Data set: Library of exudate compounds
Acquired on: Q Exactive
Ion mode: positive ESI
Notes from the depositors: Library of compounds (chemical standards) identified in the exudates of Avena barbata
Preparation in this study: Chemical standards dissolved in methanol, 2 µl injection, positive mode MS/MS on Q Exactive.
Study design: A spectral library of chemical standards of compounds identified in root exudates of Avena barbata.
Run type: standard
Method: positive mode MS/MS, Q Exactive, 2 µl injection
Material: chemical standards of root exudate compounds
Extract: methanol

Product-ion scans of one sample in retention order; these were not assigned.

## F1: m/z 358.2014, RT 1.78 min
161.0968/108
191.1073/999
192.1109/63
358.2020/468

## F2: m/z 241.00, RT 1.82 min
89.0606/45
195.1230/110
209.0611/127
213.9932/999
223.9774/648
232.0038/718

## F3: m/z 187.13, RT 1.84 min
83.0865/95
88.0224/767
104.9931/379
105.0487/41
142.0687/39
187.1269/999

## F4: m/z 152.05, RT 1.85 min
58.0662/89
59.0502/26
59.0741/154
89.0606/334
90.0638/25
152.0477/999

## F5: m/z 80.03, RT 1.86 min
61.0117/311
62.0195/78
63.9987/999
65.9945/51

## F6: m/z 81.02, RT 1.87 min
62.0151/37
63.0075/193
63.9988/65
64.0153/52
64.9982/49
65.0022/60
65.9946/597
81.0179/999

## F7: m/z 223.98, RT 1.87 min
116.0717/73
117.0746/83
149.0239/999
150.0281/89
177.0554/511
178.0602/88
196.9655/110
212.8845/71
223.9761/74

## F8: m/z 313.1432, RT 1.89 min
91.0550/999
92.0582/42
149.0238/514
272.9703/315

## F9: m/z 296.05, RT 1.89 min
55.9474/40
59.0503/197
87.0450/102
88.0764/207
103.0763/48
157.1626/44
165.8459/47
184.0199/999
212.8820/48
240.0825/607
250.9884/286
251.7400/48
269.0358/212

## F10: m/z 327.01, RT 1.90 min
98.9850/999
174.9927/581
251.0007/224
327.0092/49

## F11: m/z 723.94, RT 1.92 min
446.9493/62
464.9586/583
465.9534/91
473.9588/999
696.9296/200

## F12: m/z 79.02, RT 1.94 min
61.0117/202
62.0195/49
63.9988/649
79.0221/999

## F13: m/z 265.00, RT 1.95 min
223.9774/576
241.9881/999
256.0038/337

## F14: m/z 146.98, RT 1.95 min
64.9283/109
86.0973/166
105.9545/83
123.9649/999
146.9808/49

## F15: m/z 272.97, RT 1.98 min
62.0387/16
100.0763/24
104.9935/20
125.9923/18
191.1783/22
254.2121/114
255.1607/29
272.9704/999

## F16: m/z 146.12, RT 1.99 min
62.9301/49
64.9282/83
86.0973/376
105.9545/74
121.9667/341
122.9702/44
123.9649/999

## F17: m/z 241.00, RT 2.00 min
213.9930/999
223.9775/555
232.0037/727

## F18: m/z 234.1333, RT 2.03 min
59.0503/83
73.0294/53
84.0453/983
87.0450/81
88.0224/80
89.0606/239
101.0607/58
111.0453/73
128.0710/258
133.0862/91
163.0966/59
173.0813/231
188.1285/68
192.9627/69
193.1322/84
210.9726/56
215.9793/155
216.1241/49
216.9828/55
217.1078/771
217.1313/478
234.1340/999

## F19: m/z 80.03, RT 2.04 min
61.0117/304
62.0195/76
62.9910/41
63.9987/999
65.9945/48

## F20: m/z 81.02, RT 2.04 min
62.0151/42
63.0075/202
63.9988/69
64.0153/44
64.9982/48
65.0022/61
65.9946/622
81.0180/999

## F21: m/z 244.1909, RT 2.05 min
163.1485/62
180.1754/106
181.1588/44
198.1857/49
226.1809/999
227.1840/104

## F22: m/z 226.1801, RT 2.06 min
69.0709/18
81.0708/112
83.0865/68
93.0706/27
95.0863/105
97.0658/19
97.1019/22
107.0861/55
111.0813/18
114.0925/23
114.9622/49
121.1017/52
135.1170/17
163.1486/196
173.1333/91
180.1752/333
181.1595/99
191.1441/44
198.1862/78
208.1702/62
209.1548/50
226.1807/999

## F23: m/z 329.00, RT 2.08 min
79.0221/412
98.9850/442
174.9928/217
176.9896/92
223.9779/61
241.9880/63
250.9881/999
252.9979/93
301.9920/42

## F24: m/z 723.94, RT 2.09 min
446.9482/48
464.9582/580
465.9530/90
473.9588/999
474.9575/45
696.9309/245

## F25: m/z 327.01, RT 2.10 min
98.9849/999
174.9927/636
251.0010/295
327.0078/47

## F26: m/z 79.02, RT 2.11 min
61.0117/199
62.0195/50
63.9988/663
79.0221/999

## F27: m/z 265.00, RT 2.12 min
223.9775/517
241.9881/999
256.0038/332

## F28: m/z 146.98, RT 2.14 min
64.9282/90
86.0973/999
87.1005/109
105.9545/74
123.9649/894
146.9808/41

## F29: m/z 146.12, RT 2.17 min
86.0973/999
87.1005/42
121.9667/167
123.9649/526
146.1180/57

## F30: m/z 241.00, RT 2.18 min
209.0607/41
212.9547/47
213.9930/999
223.9776/525
232.0038/709

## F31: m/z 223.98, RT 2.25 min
59.0447/56
59.0503/80
81.8749/59
116.0709/239
117.0749/301
144.9973/56
149.0238/999
150.0269/100
177.0547/403
223.9766/76

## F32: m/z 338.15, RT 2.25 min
88.0766/368
188.0711/638
275.1185/908
276.1220/108
321.1241/999
322.1281/110

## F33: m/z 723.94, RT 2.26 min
464.9586/559
465.9550/89
473.9590/999
696.9273/261

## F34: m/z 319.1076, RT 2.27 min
273.1029/999
274.1065/140
301.0979/364
302.1010/49
319.1084/375

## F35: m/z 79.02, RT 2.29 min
61.0117/198
62.0195/51
63.9988/635
79.0221/999

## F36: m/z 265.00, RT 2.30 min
223.9773/426
241.9879/773
256.0037/258
265.0040/999

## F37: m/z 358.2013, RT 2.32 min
161.0965/153
191.1071/999
192.1105/70
358.2022/438

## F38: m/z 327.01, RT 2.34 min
98.9850/999
174.9927/570
251.0008/212

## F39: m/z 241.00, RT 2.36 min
139.9150/57
209.0606/68
213.9933/999
223.9776/500
232.0038/614

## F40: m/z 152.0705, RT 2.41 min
58.0663/65
59.0740/101
89.0606/82
134.0606/999
135.0639/51
152.0712/41

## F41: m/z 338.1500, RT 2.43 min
88.0766/175
188.0712/260
275.1186/999
276.1222/112
321.1243/509
322.1273/69

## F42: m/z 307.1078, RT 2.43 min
130.0657/15
134.0606/144
146.0605/64
162.0555/291
163.0586/18
174.0556/189
200.0713/15
219.1751/110
220.1781/29
228.0669/37
246.0770/14
274.0717/13
279.1137/16
289.0965/13
307.1086/999

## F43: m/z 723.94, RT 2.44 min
464.9588/569
465.9547/41
473.9590/999
696.9315/224

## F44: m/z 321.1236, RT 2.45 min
188.0712/144
275.1187/999
276.1220/118
321.1246/88

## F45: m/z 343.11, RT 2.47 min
130.0659/57
168.0424/48
240.2329/999
241.2369/42
299.1167/115
320.9371/40
343.1063/908

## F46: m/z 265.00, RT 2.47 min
223.9776/562
241.9882/999
256.0039/350

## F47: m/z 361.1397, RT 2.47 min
84.0452/44
98.0608/50
108.0450/53
126.0556/432
130.0657/999
131.0692/54
138.0555/262
168.0661/485
186.0770/64
218.0819/42
315.1346/59
325.1197/56
343.1303/128
361.1403/336

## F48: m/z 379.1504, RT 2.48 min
84.0453/116
98.0607/45
108.0453/40
126.0555/723
130.0657/999
138.0555/263
168.0661/742
186.0768/93
213.1031/40
218.0816/91
255.1137/49
315.1348/86
325.1193/90
333.1199/43
343.1301/188
361.1405/949
362.1439/113

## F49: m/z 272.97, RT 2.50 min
59.0188/13
69.0797/14
272.9708/999

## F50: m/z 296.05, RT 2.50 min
59.0502/64
60.0184/44
85.0517/47
88.0767/206
95.0815/51
184.0198/999
240.0817/563
250.9880/439
269.0352/259

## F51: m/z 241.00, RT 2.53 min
196.9666/49
209.0606/79
213.9932/999
223.9776/538
232.0040/671

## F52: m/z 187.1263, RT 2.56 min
83.0865/120
84.0454/117
88.0225/802
104.9931/126
126.0556/423
127.0592/67
142.0685/61
160.0761/69
187.1270/999

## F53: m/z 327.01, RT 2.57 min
98.9850/999
174.9929/521
251.0011/227

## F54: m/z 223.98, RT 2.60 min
63.0387/42
89.0604/60
122.8358/50
149.0239/999
177.0549/390
178.0582/94
196.9675/61
223.9771/110

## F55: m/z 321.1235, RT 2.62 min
188.0712/147
275.1186/999
276.1219/117
321.1245/86

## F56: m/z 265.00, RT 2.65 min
126.0555/41
223.9777/451
241.9883/999
256.0041/335

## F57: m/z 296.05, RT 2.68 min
59.0503/91
71.9987/40
72.9091/48
88.0767/199
91.9199/41
101.0606/85
146.0007/47
183.8889/47
184.0199/999
186.1010/54
212.8826/52
240.0830/497
250.9889/310
269.0362/237

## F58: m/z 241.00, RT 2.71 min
209.0602/121
213.9932/999
223.9776/562
232.0040/665

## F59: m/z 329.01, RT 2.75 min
98.9850/999
174.9928/339
176.9895/155
251.0013/90
252.9984/133

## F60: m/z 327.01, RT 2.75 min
98.9850/999
174.9928/687
251.0008/289
327.0115/49

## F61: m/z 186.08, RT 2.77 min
84.0454/236
88.0225/269
104.9931/66
126.0556/999
127.0591/48
138.0555/49
186.0768/283

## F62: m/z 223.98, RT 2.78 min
59.0501/50
133.8534/68
149.0238/999
150.0270/98
174.1212/60
177.0550/302
196.1022/59
212.8811/64
223.9784/68

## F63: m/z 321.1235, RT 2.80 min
188.0713/159
275.1187/999
276.1223/127
321.1248/99
